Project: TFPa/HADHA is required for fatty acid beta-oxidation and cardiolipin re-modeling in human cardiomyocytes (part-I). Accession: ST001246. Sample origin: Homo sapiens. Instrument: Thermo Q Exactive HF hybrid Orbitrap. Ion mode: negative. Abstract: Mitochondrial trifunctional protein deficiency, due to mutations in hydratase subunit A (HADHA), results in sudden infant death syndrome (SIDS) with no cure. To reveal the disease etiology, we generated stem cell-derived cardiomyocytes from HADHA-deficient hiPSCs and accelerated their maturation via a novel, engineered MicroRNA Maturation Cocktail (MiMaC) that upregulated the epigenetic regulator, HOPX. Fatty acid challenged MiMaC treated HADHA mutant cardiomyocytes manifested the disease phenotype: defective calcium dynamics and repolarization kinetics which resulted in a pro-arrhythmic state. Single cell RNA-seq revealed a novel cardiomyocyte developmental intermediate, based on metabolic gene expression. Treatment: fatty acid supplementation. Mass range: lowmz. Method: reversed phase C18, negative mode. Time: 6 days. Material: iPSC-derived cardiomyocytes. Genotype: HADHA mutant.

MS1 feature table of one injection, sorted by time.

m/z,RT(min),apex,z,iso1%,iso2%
791.488,3.40,3.8e5,1,42,-
143.990,3.40,1.4e5,-,-,-
119.946,3.41,4.1e5,-,-,-
116.971,3.42,2.6e5,-,-,-
222.936,3.42,1.1e5,-,-,-
923.508,3.42,1.1e5,-,-,-
369.241,3.43,4.6e5,1,29,-
767.488,3.43,1.8e5,-,-,-
133.040,3.43,1.2e5,-,-,-
447.385,3.43,4.1e5,1,31,-
461.364,3.43,3.1e5,1,39,-
156.980,3.45,4.8e5,-,-,-
694.467,3.45,3.6e5,1,58,-
463.380,3.45,3.5e5,1,39,-
680.452,3.45,1.3e5,1,28,-
368.247,3.46,3.1e5,-,-,-
445.369,3.46,1.7e5,1,15,-
212.051,3.46,1.3e5,-,-,-
212.100,3.46,1.3e5,-,-,-
477.359,3.46,1.2e5,-,-,-
431.338,3.46,1.9e5,-,-,-
409.369,3.47,2.6e5,1,32,-
297.280,3.47,2.5e5,-,-,-
741.474,3.47,2.2e5,1,46,-
127.000,3.48,9.3e5,1,3,-
361.311,3.49,3.0e5,1,27,-
212.097,3.49,1.6e5,-,-,-
143.990,3.49,1.9e5,-,-,-
115.919,3.50,1.0e6,-,-,-
132.019,3.50,4.5e5,-,-,-
841.504,3.50,3.0e5,1,57,-
397.332,3.50,1.4e5,-,-,-
212.056,3.51,2.0e5,-,-,-
121.943,3.51,1.6e5,-,-,-
423.327,3.51,1.5e5,-,-,-
401.327,3.51,1.5e5,-,-,-
212.018,3.52,7.0e5,-,-,-
212.925,3.52,1.3e5,-,-,-
211.229,3.52,1.2e5,-,-,-
127.000,3.53,1.0e6,-,-,-
246.981,3.53,1.7e5,-,-,-
243.953,3.54,3.3e5,-,-,-
867.520,3.54,1.8e5,-,-,-
817.504,3.55,1.0e6,1,47,15
101.932,3.55,7.2e5,1,4,-
635.411,3.55,6.3e5,1,42,-
212.093,3.55,2.4e5,-,-,-
139.006,3.55,1.9e5,-,-,-
117.927,3.55,1.9e5,-,-,-
607.422,3.55,1.5e5,-,-,-
431.193,3.55,1.2e5,-,-,-
118.040,3.57,4.5e5,-,-,-
767.488,3.59,1.9e5,-,-,-
742.504,3.59,1.2e5,-,-,-
743.487,3.60,4.7e5,1,51,7
142.019,3.60,2.0e5,-,-,-
139.006,3.60,1.8e5,-,-,-
843.519,3.61,2.3e5,1,78,-
638.420,3.61,1.5e5,-,-,-
135.035,3.63,1.6e5,-,-,-
208.353,3.63,1.4e5,-,-,-
215.897,3.63,1.4e5,-,-,-
396.348,3.64,2.0e5,-,-,-
608.432,3.64,1.1e5,-,-,-
459.327,3.64,7.8e5,1,33,-
505.333,3.64,1.4e5,-,-,-
127.000,3.65,9.7e5,1,4,-
819.519,3.65,8.8e5,1,55,14
101.932,3.65,6.6e5,-,-,-
139.006,3.65,2.7e5,-,-,-
212.132,3.66,7.7e5,-,-,-
313.079,3.66,7.5e5,1,20,13
239.059,3.66,5.0e5,-,-,-
851.507,3.66,2.2e5,1,32,-
729.179,3.66,2.1e5,1,69,46
166.040,3.66,1.9e5,-,-,-
223.028,3.66,1.7e5,-,-,-
133.040,3.66,1.2e5,-,-,-
167.037,3.66,1.2e5,-,-,-
459.348,3.67,3.6e5,1,37,-
116.928,3.68,1.1e6,-,-,-
114.935,3.68,2.7e5,-,-,-
116.933,3.69,1.5e5,-,-,-
1167.703,3.71,1.8e5,1,63,-
208.350,3.72,1.2e5,-,-,-
743.488,3.73,8.0e5,1,40,10
479.374,3.73,2.6e5,-,-,-
855.504,3.73,1.6e5,1,45,-
525.380,3.74,1.3e5,-,-,-
127.000,3.75,9.1e5,-,-,-
945.337,3.75,5.0e5,1,50,18
962.325,3.75,4.5e5,1,66,-
1059.315,3.75,4.2e5,1,60,34
935.309,3.75,3.0e5,1,59,46
539.396,3.75,1.6e5,1,47,-
379.269,3.75,1.2e5,-,-,-
115.075,3.75,1.1e5,-,-,-
869.536,3.76,1.5e5,-,-,-
212.052,3.76,1.1e5,-,-,-
212.927,3.78,2.3e5,-,-,-
211.227,3.78,2.1e5,-,-,-
716.433,3.79,2.7e5,1,50,-
116.920,3.79,2.1e5,-,-,-
425.306,3.79,1.8e5,-,-,-
675.391,3.79,1.3e5,-,-,-
159.975,3.80,9.3e5,1,11,-
212.134,3.80,5.3e5,1,15,-
881.520,3.80,4.5e5,1,49,-
719.488,3.80,3.2e5,1,51,-
901.523,3.80,2.6e5,1,51,-
479.375,3.80,1.6e5,-,-,-
772.378,3.80,1.5e5,1,44,-
220.020,3.80,1.5e5,-,-,-
434.338,3.80,1.2e5,-,-,-
136.051,3.81,1.3e5,-,-,-
133.039,3.82,1.2e5,-,-,-
158.035,3.82,1.1e5,-,-,-
131.035,3.82,1.2e5,-,-,-
363.327,3.84,2.0e5,-,-,-
116.971,3.84,1.8e5,-,-,-
519.348,3.84,1.3e5,1,50,-
215.896,3.84,1.1e5,-,-,-
146.965,3.85,1.1e6,-,-,-
845.535,3.85,3.4e5,1,61,-
508.350,3.85,2.4e5,1,31,-
777.577,3.85,1.3e5,-,-,-
208.353,3.85,1.3e5,-,-,-
395.265,3.85,1.3e5,-,-,-
212.021,3.87,4.6e5,-,-,-
515.351,3.87,2.4e5,1,31,-
542.370,3.87,1.8e5,-,-,-
803.462,3.87,1.2e5,-,-,-
539.395,3.88,8.7e5,1,34,-
525.380,3.88,7.7e5,1,31,10
212.130,3.88,7.3e5,-,-,-
827.507,3.88,2.3e5,1,44,-
479.374,3.88,1.4e5,-,-,-
831.506,3.88,2.3e5,1,37,-
877.522,3.89,3.0e5,1,57,-
523.401,3.89,2.1e5,1,40,-
481.331,3.90,2.0e5,-,-,-
509.385,3.90,1.9e5,-,-,-
853.478,3.90,1.5e5,1,53,-
880.497,3.90,1.1e5,-,-,-
116.927,3.91,1.1e6,-,-,-
159.975,3.91,9.5e5,-,-,-
769.503,3.91,5.3e5,1,51,-
881.522,3.91,3.2e5,1,40,-
903.538,3.91,1.2e5,1,61,-
144.056,3.91,3.2e5,-,-,-
102.931,3.91,2.4e5,-,-,-
253.217,3.91,1.2e5,-,-,-
108.019,3.91,1.1e5,-,-,-
829.478,3.94,3.6e5,1,42,30
442.398,3.94,3.6e5,1,28,-
935.525,3.94,1.4e5,1,31,-
212.015,3.94,6.5e5,-,-,-
136.890,3.94,5.4e5,-,-,-
839.506,3.94,2.9e5,1,49,-
871.445,3.94,2.7e5,1,58,-
192.880,3.94,2.2e5,-,-,-
694.504,3.94,2.2e5,1,52,-
856.496,3.94,2.2e5,-,-,-
537.380,3.95,9.7e5,1,26,-
853.522,3.95,8.2e5,1,41,14
212.019,3.95,7.6e5,-,-,-
523.364,3.95,5.4e5,1,31,-
437.400,3.95,2.8e5,1,31,-
477.359,3.95,1.4e5,-,-,-
311.169,3.96,1.6e5,-,-,-
133.040,3.96,1.3e5,-,-,-
276.874,3.96,1.2e5,-,-,-
907.535,3.97,3.7e5,1,46,-
119.024,3.97,2.5e5,-,-,-
325.311,3.97,9.9e5,1,25,-
459.327,3.98,2.3e5,1,47,-
590.420,3.99,2.5e5,1,47,-
118.040,3.99,4.5e5,-,-,-
915.478,3.99,2.1e5,1,83,71
939.523,4.00,8.7e5,1,52,16
807.504,4.00,5.8e5,1,44,-
136.890,4.00,5.6e5,-,-,-
925.508,4.00,2.3e5,1,61,-
121.040,4.00,2.2e5,-,-,-
957.444,4.00,2.1e5,-,-,-
135.894,4.00,2.0e5,-,-,-
214.380,4.00,1.9e5,-,-,-
942.497,4.00,1.3e5,-,-,-
1021.525,4.01,1.6e5,1,54,-
847.550,4.01,1.2e5,-,-,-
871.444,4.01,1.2e5,1,87,-
523.400,4.02,1.6e5,-,-,-
212.015,4.03,6.2e5,-,-,-
211.226,4.03,1.7e5,-,-,-
212.928,4.03,1.6e5,-,-,-
592.435,4.04,2.7e5,1,33,-
733.551,4.05,3.3e5,1,47,-
325.311,4.06,2.0e5,-,-,-
782.499,4.06,1.5e5,-,-,-
465.328,4.06,1.5e5,-,-,-
